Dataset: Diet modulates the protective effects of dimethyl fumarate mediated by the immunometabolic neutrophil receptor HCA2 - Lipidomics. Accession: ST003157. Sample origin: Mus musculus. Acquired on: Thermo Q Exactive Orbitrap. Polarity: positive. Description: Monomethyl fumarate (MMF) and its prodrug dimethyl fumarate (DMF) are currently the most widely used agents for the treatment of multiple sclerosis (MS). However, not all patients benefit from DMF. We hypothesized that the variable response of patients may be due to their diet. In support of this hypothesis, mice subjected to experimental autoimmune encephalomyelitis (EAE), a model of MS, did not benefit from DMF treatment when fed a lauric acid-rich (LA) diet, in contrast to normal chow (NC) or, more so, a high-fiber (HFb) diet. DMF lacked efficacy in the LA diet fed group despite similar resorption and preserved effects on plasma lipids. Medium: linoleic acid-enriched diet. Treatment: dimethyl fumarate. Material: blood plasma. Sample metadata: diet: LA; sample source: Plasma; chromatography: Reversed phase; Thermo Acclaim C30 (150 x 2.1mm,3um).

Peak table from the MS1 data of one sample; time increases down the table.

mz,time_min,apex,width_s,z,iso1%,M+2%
540.362,1.86,6.8e5,12,-,-,-
484.300,1.86,5.2e5,12,-,-,-
853.325,1.86,4.0e5,14,-,-,-
650.419,1.86,3.1e5,12,-,-,-
855.323,1.86,2.6e5,10,-,-,-
679.771,1.86,2.2e5,25,-,-,-
466.289,1.92,1.9e6,10,1,23,-
370.292,1.92,1.2e6,12,1,21,-
900.575,1.92,3.5e5,29,2,82,-
337.232,1.92,2.6e5,10,-,-,-
488.271,1.92,2.3e5,10,-,-,-
335.216,1.95,2.6e6,10,1,18,-
351.190,1.95,1.4e6,9,1,21,9
768.197,1.95,1.3e6,12,1,30,64
766.199,1.95,8.3e5,12,1,35,-
534.315,1.95,5.3e5,10,1,30,-
277.214,1.95,4.0e5,12,-,-,-
660.348,1.95,3.4e5,10,1,35,-
655.271,1.95,3.4e5,19,1,48,-
381.258,1.95,3.4e5,10,-,-,-
510.315,1.95,2.9e5,13,-,-,-
413.284,1.95,2.8e5,10,-,-,-
812.524,1.95,2.6e5,32,-,-,-
471.264,1.95,2.5e5,9,-,-,-
879.567,1.95,2.4e5,16,-,-,-
665.303,1.95,2.3e5,13,-,-,-
650.755,1.95,2.3e5,18,3,59,-
835.037,1.98,2.5e5,16,2,64,-
772.190,1.98,2.5e5,13,-,-,-
439.274,2.01,4.8e6,10,-,-,-
305.245,2.12,5.7e5,10,1,20,-
721.330,2.12,2.5e5,8,1,53,-
860.200,2.15,4.9e5,8,-,-,-
588.302,2.15,4.8e5,9,-,-,-
716.375,2.15,3.9e5,11,1,41,-
903.310,2.15,2.9e5,4,-,-,-
858.204,2.15,2.4e5,9,-,-,-
1094.666,2.15,2.2e5,8,-,-,-
566.321,2.17,3.5e6,11,-,-,-
560.331,2.17,6.9e5,13,1,36,-
505.230,2.17,6.0e5,10,-,-,-
862.198,2.17,4.1e5,7,-,-,-
914.819,2.17,3.2e5,8,-,-,-
568.326,2.17,2.4e5,7,-,-,-
860.870,2.17,2.3e5,11,-,-,-
756.473,2.17,2.3e5,4,-,-,-
455.270,2.19,1.3e7,10,1,28,4
372.308,2.19,6.3e6,10,1,22,-
394.329,2.19,2.9e6,11,1,24,-
564.303,2.19,2.4e6,10,1,28,-
514.288,2.19,6.6e5,10,-,-,-
536.331,2.19,6.4e5,12,-,-,-
580.276,2.19,6.4e5,11,-,-,-
524.310,2.19,4.6e5,13,-,-,-
480.306,2.19,2.7e5,8,-,-,-
432.189,2.19,2.5e5,8,-,-,-
492.306,2.23,2.1e6,17,1,34,-
739.492,2.23,1.2e6,13,1,41,-
884.215,2.23,5.3e5,6,-,-,-
540.303,2.26,5.6e6,15,1,28,-
556.277,2.26,1.7e6,11,-,-,-
835.288,2.26,1.5e6,11,1,37,-
881.044,2.26,7.9e5,10,-,-,-
903.561,2.26,5.2e5,11,-,-,-
957.586,2.29,1.2e7,9,1,44,17
450.295,2.29,9.5e6,12,1,23,-
431.214,2.29,6.1e6,14,1,22,-
506.261,2.29,5.4e6,11,1,25,-
1007.601,2.29,3.7e6,9,1,56,-
500.310,2.29,2.1e6,9,-,-,-
481.229,2.29,1.3e6,11,-,-,-
857.269,2.29,9.3e5,9,-,-,-
892.550,2.29,8.0e5,11,-,-,-
766.478,2.29,6.1e5,14,-,-,-
904.561,2.29,5.3e5,11,-,-,-
347.014,2.29,3.1e5,28,-,-,-
985.617,2.33,5.6e6,12,1,59,-
603.289,2.33,2.5e6,10,-,-,-
506.321,2.33,2.3e6,12,-,-,-
471.264,2.33,2.3e6,7,-,-,-
621.300,2.33,2.0e6,12,-,-,-
398.324,2.33,1.6e6,10,-,-,-
530.321,2.33,1.0e6,9,-,-,-
643.282,2.33,9.7e5,9,-,-,-
898.554,2.33,9.3e5,11,-,-,-
822.513,2.33,5.8e5,14,-,-,-
961.619,2.38,1.3e7,12,1,56,-
983.601,2.38,7.9e6,10,1,55,-
1057.617,2.38,5.4e6,8,1,39,-
1033.617,2.38,4.5e6,8,1,41,-
1011.634,2.42,8.4e6,8,-,-,-
1009.617,2.42,8.3e6,8,1,64,-
457.230,2.42,4.2e6,11,-,-,-
532.277,2.42,3.6e6,11,-,-,-
606.292,2.42,3.3e6,14,-,-,-
476.311,2.47,9.3e6,14,-,-,-
1059.632,2.47,8.2e6,14,1,59,-
512.332,2.47,6.6e6,16,-,-,-
550.326,2.47,4.6e6,14,-,-,-
551.330,2.47,3.0e6,9,-,-,-
1109.648,2.52,1.3e7,14,-,-,-
566.319,2.52,1.2e7,16,1,42,-
1133.649,2.52,5.6e6,11,-,-,-
507.245,2.52,2.8e6,11,-,-,-
526.289,2.52,2.7e6,13,-,-,-
869.542,2.52,2.2e6,16,-,-,-
502.290,2.64,8.8e6,13,1,36,-
1558.994,2.64,6.4e6,8,-,-,-
1604.976,2.64,6.3e6,13,1,98,-
1021.620,2.64,3.5e6,21,-,-,-
520.296,2.68,1.2e7,20,-,-,-
1001.652,2.68,7.6e6,8,1,55,-
1580.977,2.71,8.6e6,10,1,127,90
1077.621,2.71,3.9e6,22,1,99,-
974.598,2.74,8.4e6,9,-,-,-
1023.633,2.74,2.7e6,16,-,-,-
478.289,2.77,8.3e6,14,1,30,-
399.207,2.77,5.0e6,7,-,-,-
558.292,2.77,4.7e6,24,-,-,-
532.336,2.77,3.6e6,11,-,-,-
976.604,2.77,2.1e6,7,-,-,-
483.245,2.80,9.3e6,18,-,-,-
1027.664,2.80,6.6e6,10,-,-,-
1090.681,2.80,6.2e6,18,-,-,-
1111.661,2.80,4.5e6,10,-,-,-
822.517,2.80,2.7e6,11,-,-,-
833.272,2.80,2.6e6,10,-,-,-
797.505,2.80,1.5e6,16,-,-,-
869.537,2.83,2.5e6,12,-,-,-
800.001,2.83,2.2e6,13,2,154,-
789.496,2.86,4.5e6,9,-,-,-
755.974,2.86,4.1e6,13,1,57,-
723.207,2.86,3.5e6,27,-,-,-
973.609,2.86,2.7e6,13,-,-,-
800.753,2.86,2.3e6,16,-,-,-
811.258,2.86,2.2e6,11,-,-,-
811.008,2.86,1.7e6,11,-,-,-
756.727,2.86,1.6e6,13,-,-,-
1115.695,2.90,1.1e7,11,1,67,-
1113.676,2.90,5.6e6,13,-,-,-
734.213,2.90,5.0e6,14,-,-,-
1137.679,2.90,4.4e6,11,1,58,-
400.339,2.90,4.3e6,11,-,-,-
914.908,2.90,3.7e6,25,3,111,-
744.968,2.90,3.3e6,13,2,126,-
1002.290,2.90,3.1e6,16,-,-,-
777.988,2.90,2.2e6,18,-,-,-
673.768,2.90,2.1e6,11,-,-,-
690.187,2.90,1.9e6,13,-,-,-
980.123,2.90,1.1e6,13,-,-,-
509.260,2.95,8.0e6,11,-,-,-
528.341,2.95,7.5e6,14,-,-,-
534.292,2.95,4.5e6,17,-,-,-
778.238,2.95,4.2e6,14,-,-,-
722.956,2.95,3.8e6,22,2,81,-
552.341,2.95,3.5e6,11,-,-,-
584.307,2.95,3.5e6,11,-,-,-
700.943,2.95,2.8e6,14,-,-,-
1002.626,2.95,2.6e6,17,-,-,-
1031.975,2.95,2.4e6,13,-,-,-
608.307,2.95,2.1e6,11,-,-,-
644.416,2.95,1.8e6,11,-,-,-
766.982,2.95,1.8e6,13,-,-,-
855.203,3.01,9.4e6,35,3,131,-
884.554,3.01,9.2e6,23,3,105,-
459.245,3.01,7.5e6,21,-,-,-
899.229,3.01,6.6e6,29,3,171,-
928.581,3.01,6.0e6,15,3,160,-
943.255,3.01,4.9e6,20,3,153,-
972.605,3.01,3.8e6,17,3,125,-
711.950,3.01,3.7e6,17,2,106,-
756.477,3.01,3.3e6,21,2,69,-
987.950,3.01,3.1e6,16,-,-,-
734.464,3.01,3.1e6,16,2,52,-
987.280,3.01,2.7e6,17,-,-,-
820.510,3.01,2.5e6,21,-,-,-
959.943,3.01,2.0e6,14,-,-,-
645.086,3.01,2.0e6,14,-,-,-
723.708,3.01,2.0e6,17,-,-,-
913.905,3.06,7.6e6,19,3,162,-
840.528,3.06,5.6e6,28,3,150,-
826.523,3.06,4.9e6,32,-,-,-
856.208,3.06,4.6e6,23,-,-,-
957.930,3.06,4.4e6,24,3,134,-
811.178,3.06,4.4e6,21,3,166,-
901.241,3.06,3.9e6,15,-,-,-
929.921,3.06,3.0e6,16,3,163,-
782.495,3.06,2.8e6,12,-,-,-
834.852,3.06,2.5e6,15,-,-,-
767.151,3.06,1.9e6,19,-,-,-
869.879,3.10,9.0e6,24,3,120,-
842.204,3.10,4.9e6,14,-,-,-
886.566,3.10,4.7e6,17,-,-,-
826.855,3.10,3.6e6,21,-,-,-
855.872,3.15,1.1e7,24,1,24,-
796.502,3.15,5.1e6,28,3,91,-
811.846,3.18,4.8e6,21,-,-,-
767.485,3.18,4.0e6,34,-,-,-
835.187,3.18,3.0e6,23,-,-,-
454.290,3.22,9.8e6,11,-,-,-
